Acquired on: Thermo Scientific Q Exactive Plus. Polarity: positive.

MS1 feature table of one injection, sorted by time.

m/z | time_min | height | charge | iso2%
590.309 | 14.50 | 1.3e6 | - | -
645.236 | 14.50 | 8.8e5 | 1 | -
394.316 | 14.50 | 7.8e5 | - | -
452.357 | 14.50 | 6.6e5 | 1 | -
484.472 | 14.50 | 6.4e5 | 1 | -
496.383 | 14.50 | 5.6e5 | 1 | -
303.170 | 14.50 | 4.6e5 | - | -
707.490 | 14.51 | 2.0e6 | 1 | -
540.410 | 14.51 | 8.5e5 | 1 | -
674.486 | 14.53 | 5.5e5 | 2 | -
663.464 | 14.54 | 2.3e6 | 1 | -
514.337 | 14.54 | 1.3e6 | 1 | -
612.467 | 14.54 | 1.2e6 | - | -
470.350 | 14.54 | 8.3e5 | 2 | -
964.712 | 14.54 | 7.0e5 | 1 | 16
846.577 | 14.54 | 6.9e5 | 1 | -
744.546 | 14.54 | 6.6e5 | 1 | -
385.346 | 14.54 | 4.9e5 | - | -
482.860 | 14.55 | 1.3e6 | 2 | -
493.851 | 14.55 | 1.2e6 | 2 | -
448.337 | 14.55 | 8.9e5 | 2 | -
652.473 | 14.55 | 6.2e5 | 2 | -
628.462 | 14.55 | 5.7e5 | 1 | -
619.438 | 14.57 | 2.5e6 | 1 | -
700.519 | 14.57 | 8.8e5 | 1 | -
597.456 | 14.57 | 4.6e5 | 1 | -
531.273 | 14.59 | 2.4e6 | 1 | -
656.493 | 14.59 | 2.1e6 | 1 | -
576.331 | 14.59 | 8.3e5 | - | -
553.255 | 14.59 | 4.6e5 | - | -
575.412 | 14.61 | 4.2e6 | 1 | 6
790.587 | 14.61 | 1.1e6 | 1 | -
553.430 | 14.61 | 1.0e6 | 1 | -
584.436 | 14.61 | 8.7e5 | 1 | -
630.460 | 14.61 | 7.2e5 | 2 | -
598.488 | 14.61 | 4.7e5 | - | -
445.367 | 14.62 | 7.0e5 | 1 | -
612.467 | 14.63 | 3.1e6 | 1 | -
490.365 | 14.63 | 2.3e6 | 2 | -
746.561 | 14.63 | 1.8e6 | 1 | 11
509.404 | 14.63 | 1.4e6 | 1 | -
554.462 | 14.63 | 7.3e5 | - | -
608.948 | 14.63 | 6.1e5 | - | -
702.535 | 14.65 | 2.1e6 | 1 | 11
540.409 | 14.65 | 1.2e6 | 1 | -
492.843 | 14.65 | 5.3e5 | 2 | -
465.378 | 14.67 | 2.5e6 | 1 | -
510.436 | 14.67 | 1.4e6 | 1 | -
527.384 | 14.67 | 1.3e6 | 2 | -
256.263 | 14.67 | 1.0e6 | - | -
608.447 | 14.67 | 8.9e5 | 1 | -
455.345 | 14.67 | 7.0e5 | 2 | -
723.540 | 14.67 | 5.4e5 | 1 | -
476.350 | 14.69 | 2.0e6 | 2 | -
496.384 | 14.69 | 1.8e6 | 1 | -
586.433 | 14.69 | 1.0e6 | 2 | -
934.666 | 14.69 | 9.8e5 | 1 | -
521.384 | 14.69 | 9.7e5 | 2 | -
564.421 | 14.69 | 9.7e5 | 2 | -
478.828 | 14.69 | 6.4e5 | 2 | -
619.438 | 14.69 | 6.2e5 | - | -
467.837 | 14.69 | 6.1e5 | 2 | -
421.352 | 14.70 | 2.4e6 | 1 | -
466.410 | 14.70 | 1.0e6 | 1 | -
529.371 | 14.70 | 5.1e5 | - | -
499.371 | 14.71 | 1.0e6 | 2 | -
110.522 | 14.71 | 5.1e5 | - | -
485.344 | 14.73 | 9.9e5 | 1 | -
804.604 | 14.73 | 6.0e5 | 1 | 13
477.358 | 14.74 | 1.7e6 | 2 | -
452.358 | 14.74 | 9.7e5 | 1 | -
475.342 | 14.74 | 6.7e5 | 2 | -
399.308 | 14.75 | 2.6e6 | 1 | -
377.326 | 14.75 | 2.2e6 | 1 | -
540.410 | 14.75 | 6.1e5 | 1 | -
436.363 | 14.77 | 3.3e6 | 1 | -
441.318 | 14.77 | 8.4e5 | 1 | -
455.345 | 14.78 | 1.6e6 | 2 | -
496.384 | 14.78 | 7.6e5 | 1 | -
464.358 | 14.79 | 4.9e5 | - | -
848.630 | 14.81 | 5.0e5 | 1 | 12
452.358 | 14.82 | 4.8e5 | - | -
392.337 | 14.83 | 8.3e5 | 1 | -
542.407 | 14.83 | 6.8e5 | - | -
804.604 | 14.84 | 1.0e6 | 1 | 11
760.578 | 14.86 | 2.1e6 | 1 | 12
358.244 | 14.86 | 5.1e5 | 2 | -
333.300 | 14.87 | 2.2e6 | 1 | -
350.326 | 14.87 | 1.6e6 | 1 | -
355.282 | 14.87 | 8.2e5 | 1 | -
234.132 | 14.87 | 6.1e5 | 2 | -
316.285 | 14.88 | 2.2e6 | 1 | -
716.551 | 14.90 | 3.7e6 | 1 | 11
511.881 | 14.90 | 7.0e5 | 2 | -
522.872 | 14.93 | 9.6e5 | 2 | -
270.279 | 14.93 | 4.6e5 | - | -
144.982 | 14.94 | 1.9e6 | - | -
519.387 | 14.95 | 1.8e6 | 2 | -
659.481 | 14.98 | 5.3e5 | 2 | -
589.428 | 14.99 | 1.0e6 | 1 | 8
556.405 | 14.99 | 9.6e5 | 2 | -
626.483 | 14.99 | 5.4e5 | 1 | -
637.468 | 14.99 | 5.3e5 | 2 | -
505.371 | 15.02 | 3.4e6 | 2 | -
504.363 | 15.02 | 9.1e5 | 2 | -
582.457 | 15.02 | 7.0e5 | 1 | -
507.849 | 15.02 | 5.4e5 | 2 | -
545.402 | 15.03 | 1.5e6 | 1 | 6
615.455 | 15.03 | 5.4e5 | 2 | -
273.258 | 15.05 | 8.9e5 | 1 | -
538.431 | 15.06 | 7.1e5 | 1 | -
501.376 | 15.07 | 1.9e6 | 1 | 6
144.982 | 15.08 | 2.0e6 | - | -
494.405 | 15.10 | 9.8e5 | 1 | -
698.498 | 15.10 | 8.2e5 | 1 | 11
593.442 | 15.10 | 6.0e5 | 2 | -
457.350 | 15.13 | 1.4e6 | 1 | -
450.379 | 15.15 | 5.6e5 | 1 | -
308.295 | 15.20 | 8.4e5 | 1 | -
571.428 | 15.20 | 5.3e5 | 1 | -
556.529 | 15.24 | 1.4e6 | 1 | 8
512.503 | 15.26 | 2.3e6 | 1 | 6
408.368 | 15.26 | 1.3e6 | 1 | 4
338.341 | 15.26 | 7.3e5 | 1 | -
413.323 | 15.26 | 5.0e5 | 1 | -
485.359 | 15.27 | 4.1e6 | 1 | 6
445.367 | 15.27 | 3.1e6 | 1 | 5
384.347 | 15.27 | 2.0e6 | 1 | 4
406.329 | 15.27 | 1.4e6 | 1 | 3
463.377 | 15.27 | 1.4e6 | 1 | 6
730.566 | 15.30 | 5.3e5 | 1 | 10
549.415 | 15.31 | 2.8e6 | 2 | -
534.391 | 15.31 | 1.7e6 | 2 | -
548.407 | 15.31 | 9.5e5 | 2 | -
533.384 | 15.31 | 6.6e5 | 2 | -
686.540 | 15.33 | 7.7e5 | 1 | 8
445.367 | 15.35 | 1.4e6 | 1 | 5
642.515 | 15.35 | 1.2e6 | 1 | 9
598.488 | 15.39 | 1.4e6 | 1 | 8
554.463 | 15.43 | 1.6e6 | 1 | 6
510.436 | 15.49 | 9.7e5 | 1 | 6
144.982 | 15.67 | 5.5e5 | - | -
563.413 | 15.68 | 1.1e6 | 2 | -
577.429 | 15.68 | 5.0e5 | 2 | -
578.436 | 15.72 | 1.5e6 | 2 | -
110.020 | 15.72 | 5.7e5 | - | -
284.295 | 15.75 | 1.4e6 | 1 | 2
592.434 | 16.04 | 5.7e5 | 2 | -
607.457 | 16.17 | 6.1e5 | 2 | -
144.982 | 16.58 | 5.2e5 | - | -
144.982 | 16.84 | 5.8e5 | - | -
144.982 | 16.92 | 5.0e5 | - | -
144.982 | 17.05 | 6.4e5 | - | -
144.982 | 17.17 | 5.9e5 | - | -
670.468 | 17.19 | 4.6e5 | 1 | 9
144.982 | 17.24 | 7.5e5 | - | -
144.982 | 17.38 | 7.4e5 | - | -
144.982 | 17.68 | 9.3e5 | - | -
144.982 | 17.73 | 1.0e6 | - | -
146.980 | 17.74 | 4.8e5 | - | -
144.982 | 17.90 | 1.2e6 | - | -
146.980 | 17.90 | 5.8e5 | - | -
144.982 | 17.92 | 1.1e6 | - | -
146.980 | 17.97 | 8.2e5 | - | -
123.080 | 18.01 | 1.3e6 | - | -
128.107 | 18.01 | 9.8e5 | - | -
122.096 | 18.03 | 3.7e6 | - | -
90.977 | 18.03 | 1.5e6 | - | -
107.967 | 18.03 | 1.1e6 | - | -
89.507 | 18.04 | 1.0e6 | - | -
540.535 | 18.04 | 6.4e5 | 1 | -
158.964 | 18.05 | 3.1e6 | - | -
265.963 | 18.05 | 2.1e6 | - | -
129.988 | 18.05 | 1.9e6 | - | -
90.091 | 18.05 | 1.2e6 | - | -
194.118 | 18.05 | 1.1e6 | - | -
104.071 | 18.05 | 8.6e5 | - | -
87.044 | 18.05 | 6.9e5 | - | -
142.159 | 18.07 | 4.2e6 | - | -
102.128 | 18.07 | 4.0e6 | - | -
224.128 | 18.07 | 2.7e6 | - | -
86.060 | 18.07 | 1.6e6 | - | -
112.018 | 18.07 | 1.6e6 | - | -
140.068 | 18.07 | 1.6e6 | - | -
274.274 | 18.07 | 1.6e6 | - | -
304.894 | 18.07 | 1.5e6 | - | -
760.584 | 18.07 | 1.2e6 | 1 | 18
99.512 | 18.07 | 7.0e5 | - | -
108.081 | 18.07 | 6.7e5 | - | -
138.091 | 18.07 | 6.2e5 | - | -
786.600 | 18.07 | 5.2e5 | 1 | -
103.955 | 18.07 | 4.8e5 | - | -
186.981 | 18.08 | 2.1e6 | - | -
209.946 | 18.08 | 8.0e5 | - | -
94.045 | 18.08 | 5.8e5 | - | -
90.507 | 18.09 | 2.8e6 | - | -
159.969 | 18.09 | 2.6e6 | - | -
112.967 | 18.09 | 2.1e6 | 1 | -
108.517 | 18.09 | 2.1e6 | - | -
120.025 | 18.09 | 2.0e6 | - | -
